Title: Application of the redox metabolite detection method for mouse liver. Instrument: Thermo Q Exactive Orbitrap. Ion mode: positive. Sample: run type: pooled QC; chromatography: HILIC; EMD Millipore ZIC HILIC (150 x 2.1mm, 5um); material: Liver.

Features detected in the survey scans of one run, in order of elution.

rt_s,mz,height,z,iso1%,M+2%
1068,570.456,1.5e4,-,-,-
1068,145.019,1.4e4,-,-,-
1069,375.925,2.8e4,-,-,-
1069,222.965,2.6e4,-,-,-
1069,157.086,2.5e4,-,-,-
1069,136.076,2.4e4,-,-,-
1069,219.971,2.1e4,-,-,-
1069,405.299,1.9e4,-,-,-
1069,269.004,1.8e4,-,-,-
1069,298.922,1.6e4,-,-,-
1069,185.940,1.4e4,-,-,-
1069,512.415,1.4e4,-,-,-
1069,87.092,1.2e4,-,-,-
1071,159.065,2.2e4,-,-,-
1071,87.044,1.7e4,-,-,-
1071,136.112,1.5e4,-,-,-
1072,335.907,2.6e4,-,-,-
1072,453.902,2.2e4,-,-,-
1072,174.112,1.9e4,-,-,-
1072,444.331,1.9e4,-,-,-
1072,170.154,1.8e4,-,-,-
1072,152.071,1.7e4,-,-,-
1072,197.117,1.1e4,-,-,-
1074,250.994,2.7e4,-,-,-
1074,159.138,2.3e4,-,-,-
1074,124.076,2.0e4,-,-,-
1075,199.133,1.8e4,-,-,-
1075,186.113,1.7e4,-,-,-
1075,166.098,1.6e4,-,-,-
1077,108.044,1.8e4,-,-,-
1077,360.864,1.7e4,-,-,-
1077,159.157,1.6e4,-,-,-
1077,124.112,1.3e4,-,-,-
1077,305.268,1.2e4,-,-,-
1078,186.185,3.1e4,-,-,-
1078,212.164,2.3e4,-,-,-
1078,129.091,2.2e4,-,-,-
1078,194.175,2.1e4,-,-,-
1078,686.200,2.1e4,-,-,-
1078,278.269,2.0e4,-,-,-
1078,230.139,1.6e4,-,-,-
1080,244.190,2.0e4,-,-,-
1080,183.138,1.8e4,-,-,-
1080,145.122,1.8e4,-,-,-
1080,208.133,1.7e4,-,-,-
1080,350.326,1.7e4,-,-,-
1080,164.128,1.7e4,-,-,-
1080,370.982,1.3e4,-,-,-
1080,196.105,1.2e4,-,-,-
1081,172.097,2.7e4,-,-,-
1081,277.957,2.0e4,-,-,-
1081,136.076,1.9e4,-,-,-
1081,120.089,1.6e4,-,-,-
1081,329.015,1.4e4,-,-,-
1083,251.978,2.7e4,-,-,-
1083,412.850,2.1e4,-,-,-
1083,151.075,2.0e4,-,-,-
1083,164.107,1.8e4,-,-,-
1083,112.095,1.7e4,-,-,-
1083,394.352,1.6e4,-,-,-
1083,175.112,1.6e4,-,-,-
1083,288.195,1.5e4,-,-,-
1083,308.279,1.3e4,-,-,-
1084,204.123,2.0e4,-,-,-
1084,137.071,1.8e4,-,-,-
1086,125.037,2.0e4,-,-,-
1086,337.940,1.8e4,-,-,-
1086,155.070,1.5e4,-,-,-
1086,278.928,1.2e4,-,-,-
1087,317.149,2.2e4,-,-,-
1087,260.997,2.0e4,-,-,-
1087,157.028,1.9e4,-,-,-
1087,476.394,1.8e4,-,-,-
1087,152.071,1.7e4,-,-,-
1087,201.160,1.3e4,-,-,-
1089,139.050,5.7e4,-,-,-
1089,126.055,5.2e4,-,-,-
1089,96.044,2.0e4,-,-,-
1089,550.217,1.9e4,-,-,-
1089,166.046,1.6e4,-,-,-
1089,262.165,1.6e4,-,-,-
1090,144.043,1.9e4,-,-,-
1090,570.457,1.7e4,-,-,-
1090,197.117,1.6e4,-,-,-
1092,294.206,1.8e4,-,-,-
1092,275.940,1.7e4,-,-,-
1092,353.120,1.7e4,-,-,-
1092,300.201,1.7e4,-,-,-
1092,448.290,1.6e4,-,-,-
1093,126.091,2.6e4,-,-,-
1093,166.086,1.8e4,-,-,-
1093,118.065,1.7e4,-,-,-
1093,138.066,1.6e4,-,-,-
1093,125.060,1.6e4,-,-,-
1093,302.869,1.6e4,-,-,-
1093,403.305,1.6e4,-,-,-
1093,222.965,1.5e4,-,-,-
1093,184.133,1.2e4,-,-,-
1095,140.959,2.0e4,-,-,-
1095,74.094,1.9e4,-,-,-
